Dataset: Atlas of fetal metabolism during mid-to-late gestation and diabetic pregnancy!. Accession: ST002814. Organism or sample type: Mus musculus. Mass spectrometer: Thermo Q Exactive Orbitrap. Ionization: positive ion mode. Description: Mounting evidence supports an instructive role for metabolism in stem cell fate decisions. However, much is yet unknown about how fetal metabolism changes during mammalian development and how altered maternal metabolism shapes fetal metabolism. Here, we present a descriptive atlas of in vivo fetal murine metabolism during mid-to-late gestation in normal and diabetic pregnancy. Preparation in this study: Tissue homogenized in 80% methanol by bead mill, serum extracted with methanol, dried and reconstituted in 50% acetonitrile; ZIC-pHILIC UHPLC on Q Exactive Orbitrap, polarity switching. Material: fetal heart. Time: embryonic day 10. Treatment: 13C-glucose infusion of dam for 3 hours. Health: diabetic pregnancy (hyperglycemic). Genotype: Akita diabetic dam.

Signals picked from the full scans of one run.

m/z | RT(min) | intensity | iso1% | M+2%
230.1017 | 5.23 | 2.5e4 | - | -
203.1023 | 5.23 | 2.4e4 | - | -
168.0652 | 5.23 | 2.3e4 | - | -
171.1373 | 5.23 | 1.9e4 | - | -
141.0907 | 5.23 | 1.8e4 | - | -
135.1207 | 5.28 | 3.6e5 | - | -
201.0824 | 5.28 | 2.5e5 | - | -
201.0420 | 5.28 | 2.4e5 | - | -
201.0440 | 5.28 | 1.9e5 | - | -
390.1316 | 5.28 | 1.9e5 | 23 | -
201.1280 | 5.28 | 1.2e5 | - | -
72.0810 | 5.28 | 1.0e5 | - | -
215.0938 | 5.28 | 9.2e4 | - | -
631.1086 | 5.28 | 9.1e4 | - | -
275.1017 | 5.28 | 8.8e4 | - | -
246.1094 | 5.28 | 8.4e4 | - | -
295.1281 | 5.28 | 8.3e4 | - | -
201.0724 | 5.28 | 7.5e4 | - | -
212.1156 | 5.28 | 7.2e4 | - | -
201.0330 | 5.28 | 7.0e4 | - | -
212.0737 | 5.28 | 6.9e4 | - | -
201.0366 | 5.28 | 6.4e4 | - | -
444.1364 | 5.28 | 6.3e4 | - | -
212.0779 | 5.28 | 5.4e4 | - | -
111.0207 | 5.28 | 3.8e4 | - | -
83.0495 | 5.28 | 3.8e4 | - | -
238.1277 | 5.28 | 3.7e4 | - | -
237.1956 | 5.28 | 3.5e4 | - | -
180.0863 | 5.28 | 3.4e4 | - | -
159.0761 | 5.28 | 3.0e4 | - | -
861.1124 | 5.28 | 2.6e4 | - | -
461.1877 | 5.28 | 2.6e4 | - | -
159.0913 | 5.28 | 2.4e4 | - | -
465.0338 | 5.28 | 2.2e4 | - | -
421.1994 | 5.28 | 2.0e4 | - | -
141.1131 | 5.28 | 2.0e4 | - | -
175.0710 | 5.34 | 1.6e5 | - | -
504.3223 | 5.34 | 1.5e5 | - | -
212.1251 | 5.34 | 1.4e5 | - | -
816.2195 | 5.34 | 1.3e5 | 50 | 19
261.1437 | 5.34 | 1.2e5 | - | -
134.0999 | 5.34 | 5.5e4 | - | -
266.1227 | 5.34 | 3.9e4 | - | -
186.1848 | 5.34 | 3.7e4 | - | -
244.0746 | 5.34 | 3.2e4 | - | -
512.1456 | 5.34 | 2.6e4 | - | -
226.0738 | 5.34 | 2.5e4 | - | -
98.0967 | 5.34 | 2.5e4 | - | -
134.1586 | 5.34 | 2.4e4 | - | -
117.1022 | 5.34 | 2.4e4 | - | -
278.2471 | 5.34 | 2.3e4 | - | -
155.1063 | 5.34 | 2.1e4 | - | -
276.1433 | 5.34 | 2.1e4 | - | -
348.1407 | 5.39 | 3.1e5 | 13 | -
258.1189 | 5.39 | 2.3e5 | 16 | 12
212.0822 | 5.39 | 9.3e4 | - | -
188.0913 | 5.39 | 8.4e4 | - | -
201.0900 | 5.39 | 7.3e4 | - | -
212.1357 | 5.39 | 6.5e4 | - | -
201.0680 | 5.39 | 5.7e4 | - | -
178.1069 | 5.39 | 5.2e4 | - | -
246.1330 | 5.39 | 5.2e4 | - | -
525.1641 | 5.39 | 3.5e4 | - | -
238.0738 | 5.39 | 3.2e4 | - | -
186.0758 | 5.39 | 3.0e4 | - | -
187.1802 | 5.39 | 2.5e4 | - | -
177.0865 | 5.39 | 2.3e4 | - | -
284.1424 | 5.39 | 1.8e4 | - | -
645.1045 | 5.44 | 3.4e5 | - | -
212.0839 | 5.44 | 2.0e5 | - | -
118.0528 | 5.44 | 1.6e5 | - | -
206.1382 | 5.44 | 1.5e5 | - | -
616.1751 | 5.44 | 1.4e5 | 45 | -
210.0426 | 5.44 | 1.3e5 | - | -
204.0863 | 5.44 | 1.3e5 | - | -
244.0921 | 5.44 | 1.3e5 | - | -
318.1108 | 5.44 | 1.2e5 | - | -
200.9779 | 5.44 | 1.0e5 | - | -
238.1066 | 5.44 | 1.0e5 | - | -
282.0824 | 5.44 | 9.2e4 | - | -
383.2163 | 5.44 | 6.2e4 | - | -
189.1121 | 5.44 | 5.8e4 | - | -
839.1315 | 5.44 | 5.0e4 | - | -
317.9814 | 5.44 | 4.9e4 | - | -
704.1797 | 5.44 | 4.9e4 | - | -
249.1441 | 5.44 | 4.9e4 | - | -
432.0677 | 5.44 | 4.6e4 | - | -
327.1206 | 5.44 | 4.6e4 | - | -
632.1126 | 5.44 | 4.2e4 | - | -
661.0766 | 5.44 | 4.0e4 | - | -
264.0600 | 5.44 | 3.7e4 | - | -
589.2183 | 5.44 | 3.6e4 | - | -
430.0669 | 5.44 | 3.5e4 | - | -
206.0664 | 5.44 | 2.4e4 | - | -
235.1170 | 5.44 | 1.8e4 | - | -
166.1071 | 5.49 | 3.7e5 | 7 | -
358.1055 | 5.49 | 3.0e5 | 21 | -
529.2176 | 5.49 | 1.9e5 | 21 | -
118.0500 | 5.49 | 1.9e5 | - | -
526.1605 | 5.49 | 1.4e5 | 36 | -
118.1209 | 5.49 | 1.3e5 | - | -
222.0966 | 5.49 | 1.2e5 | - | -
272.0884 | 5.49 | 1.2e5 | - | -
100.0396 | 5.49 | 1.1e5 | - | -
373.1358 | 5.49 | 5.7e4 | - | -
172.0365 | 5.49 | 5.6e4 | - | -
278.1228 | 5.49 | 5.2e4 | - | -
79.5318 | 5.49 | 3.5e4 | - | -
845.1417 | 5.49 | 3.5e4 | - | -
578.1757 | 5.49 | 3.0e4 | - | -
129.1021 | 5.49 | 2.8e4 | - | -
158.0444 | 5.49 | 2.6e4 | - | -
346.1249 | 5.49 | 2.6e4 | - | -
207.1236 | 5.49 | 2.6e4 | - | -
149.0910 | 5.49 | 2.1e4 | - | -
330.1301 | 5.54 | 3.4e5 | 15 | -
212.1288 | 5.54 | 2.2e5 | - | -
356.2167 | 5.54 | 2.0e5 | 16 | -
212.0582 | 5.54 | 1.3e5 | - | -
396.1073 | 5.54 | 1.2e5 | - | -
282.1187 | 5.54 | 1.2e5 | - | -
155.0100 | 5.54 | 1.2e5 | - | -
512.1641 | 5.54 | 8.8e4 | - | -
159.1125 | 5.54 | 8.6e4 | - | -
224.1123 | 5.54 | 8.6e4 | - | -
212.1083 | 5.54 | 6.5e4 | - | -
318.0730 | 5.54 | 6.4e4 | - | -
306.1903 | 5.54 | 5.6e4 | - | -
198.1234 | 5.54 | 4.7e4 | - | -
235.1281 | 5.54 | 4.6e4 | - | -
318.1551 | 5.54 | 4.2e4 | - | -
292.1496 | 5.54 | 3.8e4 | - | -
320.1693 | 5.54 | 3.8e4 | - | -
218.1131 | 5.54 | 3.5e4 | - | -
422.1038 | 5.54 | 3.4e4 | - | -
500.2949 | 5.54 | 3.3e4 | - | -
190.0979 | 5.54 | 2.8e4 | - | -
155.0560 | 5.54 | 2.4e4 | - | -
377.1195 | 5.54 | 2.4e4 | - | -
301.0103 | 5.54 | 2.1e4 | - | -
286.1136 | 5.54 | 2.1e4 | - | -
100.1124 | 5.54 | 1.7e4 | - | -
173.0917 | 5.60 | 3.4e5 | 12 | -
194.1019 | 5.60 | 1.6e5 | - | -
352.1700 | 5.60 | 9.5e4 | - | -
235.0919 | 5.60 | 8.8e4 | - | -
185.1644 | 5.60 | 4.9e4 | - | -
339.1755 | 5.60 | 4.5e4 | - | -
397.3413 | 5.60 | 3.6e4 | - | -
348.2007 | 5.60 | 3.1e4 | - | -
754.3798 | 5.60 | 2.9e4 | - | -
216.1226 | 5.60 | 2.7e4 | - | -
430.2534 | 5.60 | 2.7e4 | - | -
152.0563 | 5.65 | 3.8e5 | 12 | -
212.0146 | 5.65 | 6.4e4 | - | -
216.0859 | 5.65 | 5.5e4 | - | -
147.0761 | 5.65 | 5.4e4 | - | -
240.1084 | 5.65 | 3.9e4 | - | -
334.1849 | 5.65 | 3.7e4 | - | -
341.1730 | 5.65 | 3.7e4 | - | -
667.0856 | 5.65 | 3.5e4 | - | -
270.0728 | 5.70 | 6.5e4 | - | -
733.2523 | 5.70 | 5.5e4 | 46 | -
203.1386 | 5.70 | 5.3e4 | - | -
113.0348 | 5.70 | 4.4e4 | - | -
244.1284 | 5.70 | 4.3e4 | - | -
245.0154 | 5.76 | 7.2e4 | - | -
337.1593 | 5.76 | 3.5e4 | - | -
103.0504 | 5.76 | 2.8e4 | - | -
116.0362 | 5.81 | 3.8e5 | 12 | -
400.1137 | 5.81 | 1.7e5 | 17 | -
267.1190 | 5.81 | 9.9e4 | - | -
382.1249 | 5.81 | 7.6e4 | - | -
752.3655 | 5.81 | 4.6e4 | 43 | -
179.0634 | 5.81 | 3.2e4 | - | -
150.1122 | 5.81 | 3.0e4 | - | -
838.2000 | 5.81 | 2.7e4 | - | -
416.0873 | 5.81 | 2.1e4 | - | -
116.0820 | 5.86 | 2.9e5 | - | -
189.1229 | 5.86 | 2.5e5 | 11 | -
116.0640 | 5.86 | 2.3e5 | - | -
354.2011 | 5.86 | 1.3e5 | 22 | -
602.3583 | 5.86 | 1.0e5 | 34 | -
376.1160 | 5.86 | 9.8e4 | - | -
350.1543 | 5.86 | 7.2e4 | - | -
157.0969 | 5.86 | 6.1e4 | - | -
257.0734 | 5.86 | 5.5e4 | - | -
597.2159 | 5.86 | 4.0e4 | - | -
360.0781 | 5.86 | 3.5e4 | - | -
473.1684 | 5.86 | 3.5e4 | - | -
260.0906 | 5.86 | 3.1e4 | - | -
212.1354 | 5.86 | 2.9e4 | - | -
452.3202 | 5.86 | 2.6e4 | - | -
211.0936 | 5.86 | 2.5e4 | - | -
428.2374 | 5.86 | 2.3e4 | - | -
173.0806 | 5.86 | 2.1e4 | - | -
233.1125 | 5.86 | 1.6e4 | - | -
116.0644 | 5.91 | 3.7e5 | - | -
116.0794 | 5.91 | 2.7e5 | - | -
116.0616 | 5.91 | 2.6e5 | - | -
160.0965 | 5.91 | 1.6e5 | - | -
117.0596 | 5.91 | 9.5e4 | - | -
309.1468 | 5.91 | 9.2e4 | - | -
504.1356 | 5.91 | 7.6e4 | - | -
203.1021 | 5.91 | 4.4e4 | - | -
198.0885 | 5.91 | 3.2e4 | - | -
422.1813 | 5.91 | 2.9e4 | - | -
354.0775 | 5.91 | 2.6e4 | - | -
422.1575 | 5.91 | 2.6e4 | - | -
398.0976 | 5.91 | 2.3e4 | - | -
731.2375 | 5.96 | 1.2e5 | 51 | -
498.2791 | 5.96 | 7.5e4 | - | -
147.0437 | 5.96 | 6.7e4 | - | -
245.1238 | 5.96 | 6.3e4 | - | -
284.0980 | 5.96 | 5.7e4 | - | -
112.0870 | 5.96 | 5.3e4 | - | -
219.1333 | 5.96 | 4.8e4 | - | -
123.0440 | 5.96 | 4.8e4 | - | -
456.1020 | 5.96 | 4.6e4 | - | -
113.1078 | 5.96 | 4.5e4 | - | -
174.0382 | 5.96 | 3.5e4 | - | -
90.0917 | 5.96 | 3.4e4 | - | -
163.0384 | 5.96 | 2.8e4 | - | -
428.2044 | 5.96 | 2.8e4 | - | -
381.1784 | 5.96 | 2.7e4 | - | -
166.0571 | 5.96 | 2.4e4 | - | -
138.0522 | 6.01 | 3.3e5 | - | -
116.0886 | 6.01 | 2.9e5 | - | -
116.0600 | 6.01 | 2.4e5 | - | -
286.1751 | 6.01 | 1.2e5 | 18 | -
130.1590 | 6.01 | 7.8e4 | - | -
260.1962 | 6.01 | 7.7e4 | - | -
217.1177 | 6.01 | 7.0e4 | - | -
115.9703 | 6.01 | 6.9e4 | - | -
282.1455 | 6.01 | 5.8e4 | - | -
154.0262 | 6.01 | 3.4e4 | - | -
232.1307 | 6.01 | 2.5e4 | - | -
253.1153 | 6.01 | 2.4e4 | - | -
344.1328 | 6.01 | 2.2e4 | - | -
243.1080 | 6.01 | 2.1e4 | - | -
97.9916 | 6.01 | 1.9e4 | - | -
136.0754 | 6.07 | 3.1e5 | - | -
116.1065 | 6.07 | 2.2e5 | - | -
117.0765 | 6.07 | 1.8e5 | - | -
162.0867 | 6.07 | 1.0e5 | - | -
288.2020 | 6.07 | 9.1e4 | - | -
160.0341 | 6.07 | 6.4e4 | - | -
204.0626 | 6.07 | 5.7e4 | - | -
343.2327 | 6.07 | 4.7e4 | - | -
211.1047 | 6.07 | 3.6e4 | - | -
172.1197 | 6.07 | 3.4e4 | - | -
182.1075 | 6.07 | 3.3e4 | - | -
322.1861 | 6.07 | 3.1e4 | - | -
371.1210 | 6.07 | 2.9e4 | - | -
297.1436 | 6.07 | 2.2e4 | - | -
250.0502 | 6.12 | 3.0e5 | - | -
115.0504 | 6.12 | 1.2e5 | - | -
445.1635 | 6.12 | 8.7e4 | - | -
160.1249 | 6.12 | 7.8e4 | - | -
226.0444 | 6.12 | 7.7e4 | - | -
248.1233 | 6.12 | 6.6e4 | - | -
332.1690 | 6.12 | 3.5e4 | - | -
252.0477 | 6.12 | 3.4e4 | - | -
162.1430 | 6.12 | 2.6e4 | - | -
182.0152 | 6.12 | 2.3e4 | - | -
162.1049 | 6.18 | 3.4e5 | - | -
143.0812 | 6.18 | 3.0e5 | 8 | -
165.0542 | 6.18 | 2.9e5 | - | -
161.0917 | 6.18 | 9.0e4 | - | -
117.0772 | 6.18 | 8.5e4 | - | -
247.0705 | 6.18 | 7.5e4 | - | -
347.0937 | 6.18 | 5.8e4 | - | -
209.0682 | 6.18 | 4.1e4 | - | -
120.1018 | 6.18 | 2.9e4 | - | -
239.0885 | 6.18 | 2.5e4 | - | -
174.1484 | 6.18 | 2.5e4 | - | -
558.1806 | 6.18 | 2.4e4 | - | -
367.1630 | 6.18 | 2.3e4 | - | -
183.0780 | 6.18 | 2.0e4 | - | -
363.0681 | 6.18 | 1.9e4 | - | -
116.0758 | 6.23 | 3.2e5 | - | -
160.1102 | 6.23 | 1.4e5 | - | -
160.1542 | 6.23 | 1.3e5 | - | -
162.0983 | 6.23 | 1.1e5 | - | -
162.1029 | 6.23 | 1.1e5 | - | -
162.1263 | 6.23 | 8.6e4 | - | -
364.0909 | 6.23 | 8.1e4 | - | -
279.1000 | 6.23 | 7.5e4 | - | -
162.1231 | 6.23 | 6.9e4 | - | -
162.1006 | 6.23 | 5.3e4 | - | -
213.0632 | 6.23 | 4.4e4 | - | -
161.9469 | 6.23 | 3.5e4 | - | -
160.1194 | 6.23 | 3.2e4 | - | -
162.1570 | 6.23 | 3.2e4 | - | -
246.0752 | 6.23 | 3.0e4 | - | -
369.2117 | 6.23 | 2.9e4 | - | -
166.0972 | 6.23 | 2.7e4 | - | -
201.1229 | 6.23 | 2.5e4 | - | -
151.1114 | 6.23 | 2.1e4 | - | -
178.1070 | 6.23 | 1.8e4 | - | -
116.0752 | 6.28 | 2.0e5 | - | -
163.1093 | 6.28 | 1.8e5 | - | -
254.1227 | 6.28 | 1.7e5 | - | -
234.1329 | 6.28 | 7.6e4 | - | -
393.1675 | 6.28 | 7.3e4 | - | -
161.1300 | 6.28 | 6.4e4 | - | -
122.0452 | 6.28 | 5.7e4 | - | -
122.0952 | 6.28 | 5.2e4 | - | -
148.0423 | 6.28 | 4.9e4 | - | -
231.0622 | 6.28 | 4.7e4 | - | -
164.0664 | 6.28 | 3.7e4 | - | -
274.1864 | 6.28 | 3.7e4 | - | -
458.1850 | 6.28 | 3.2e4 | - | -
204.0086 | 6.28 | 2.8e4 | - | -
170.0669 | 6.28 | 2.8e4 | - | -
146.0976 | 6.28 | 2.3e4 | - | -
228.2317 | 6.28 | 2.2e4 | - | -
156.1017 | 6.28 | 1.6e4 | - | -
162.1177 | 6.34 | 1.9e5 | - | -
197.0892 | 6.34 | 1.8e5 | - | -
162.1212 | 6.34 | 1.3e5 | - | -
471.1606 | 6.34 | 1.3e5 | - | -
160.1566 | 6.34 | 1.2e5 | - | -
188.0347 | 6.34 | 1.2e5 | - | -
162.0830 | 6.34 | 8.7e4 | - | -
160.1385 | 6.34 | 8.3e4 | - | -
217.1065 | 6.34 | 7.3e4 | - | -
199.0961 | 6.34 | 4.9e4 | - | -
139.0176 | 6.34 | 4.7e4 | - | -
123.0403 | 6.34 | 4.5e4 | - | -
160.1418 | 6.34 | 4.3e4 | - | -
122.0967 | 6.34 | 4.0e4 | - | -
261.1201 | 6.34 | 2.1e4 | - | -
186.1485 | 6.34 | 1.8e4 | - | -
315.1574 | 6.39 | 2.7e5 | 10 | -
258.1189 | 6.39 | 1.2e5 | 15 | -
160.1260 | 6.39 | 1.2e5 | - | -
276.0472 | 6.39 | 6.7e4 | - | -
497.1577 | 6.39 | 3.7e4 | - | -
386.0980 | 6.39 | 3.7e4 | - | -
256.0808 | 6.39 | 3.6e4 | - | -
419.1646 | 6.39 | 3.3e4 | - | -
377.1397 | 6.39 | 3.0e4 | - | -
193.1332 | 6.39 | 2.5e4 | - | -
386.1942 | 6.39 | 2.5e4 | - | -
112.0758 | 6.39 | 2.3e4 | - | -
118.1227 | 6.39 | 2.3e4 | - | -
203.0522 | 6.44 | 1.9e5 | - | -
353.1543 | 6.44 | 9.3e4 | - | -
212.1038 | 6.44 | 9.2e4 | - | -
222.1331 | 6.44 | 7.5e4 | - | -
385.1277 | 6.44 | 5.9e4 | - | -
183.0508 | 6.44 | 5.1e4 | - | -
342.2013 | 6.44 | 3.1e4 | - | -
212.1178 | 6.44 | 3.1e4 | - | -
141.1132 | 6.44 | 2.6e4 | - | -
254.1015 | 6.44 | 1.6e4 | - | -
364.1161 | 6.50 | 2.8e5 | 15 | -
202.0706 | 6.50 | 2.6e5 | - | -
154.0495 | 6.50 | 2.4e5 | - | -
212.0612 | 6.50 | 2.4e5 | - | -
247.1282 | 6.50 | 2.0e5 | - | -
212.1305 | 6.50 | 1.8e5 | - | -
142.0496 | 6.50 | 1.7e5 | - | -
212.1052 | 6.50 | 1.4e5 | - | -
156.0400 | 6.50 | 1.3e5 | - | -
256.1648 | 6.50 | 1.3e5 | - | -
205.0678 | 6.50 | 1.2e5 | - | -
193.0943 | 6.50 | 1.2e5 | - | -
341.1544 | 6.50 | 1.1e5 | - | -
161.0555 | 6.50 | 9.9e4 | - | -
318.0744 | 6.50 | 9.9e4 | - | -
219.1221 | 6.50 | 9.3e4 | - | -
221.0179 | 6.50 | 8.5e4 | - | -
342.1386 | 6.50 | 7.1e4 | - | -
196.0600 | 6.50 | 6.7e4 | - | -
229.1176 | 6.50 | 6.6e4 | - | -
352.1004 | 6.50 | 6.4e4 | - | -
201.1118 | 6.50 | 5.8e4 | - | -
232.1174 | 6.50 | 5.2e4 | - | -
314.0990 | 6.50 | 4.9e4 | - | -
198.0873 | 6.50 | 4.8e4 | - | -
228.1225 | 6.50 | 4.5e4 | - | -
669.1777 | 6.50 | 4.4e4 | - | -
110.0715 | 6.50 | 4.2e4 | - | -
240.1073 | 6.50 | 4.2e4 | - | -
230.1131 | 6.50 | 3.8e4 | - | -
272.1334 | 6.50 | 3.6e4 | - | -
80.9483 | 6.50 | 2.9e4 | - | -
183.1014 | 6.50 | 2.7e4 | - | -
85.0287 | 6.50 | 2.6e4 | - | -
226.1073 | 6.50 | 2.4e4 | - | -
151.0962 | 6.50 | 2.2e4 | - | -
182.0444 | 6.50 | 2.1e4 | - | -
198.1120 | 6.50 | 1.8e4 | - | -
175.0963 | 6.55 | 2.7e5 | - | -
157.0857 | 6.55 | 1.6e5 | - | -
201.0519 | 6.55 | 1.5e5 | - | -
224.0910 | 6.55 | 1.4e5 | - | -
155.0448 | 6.55 | 9.8e4 | - | -
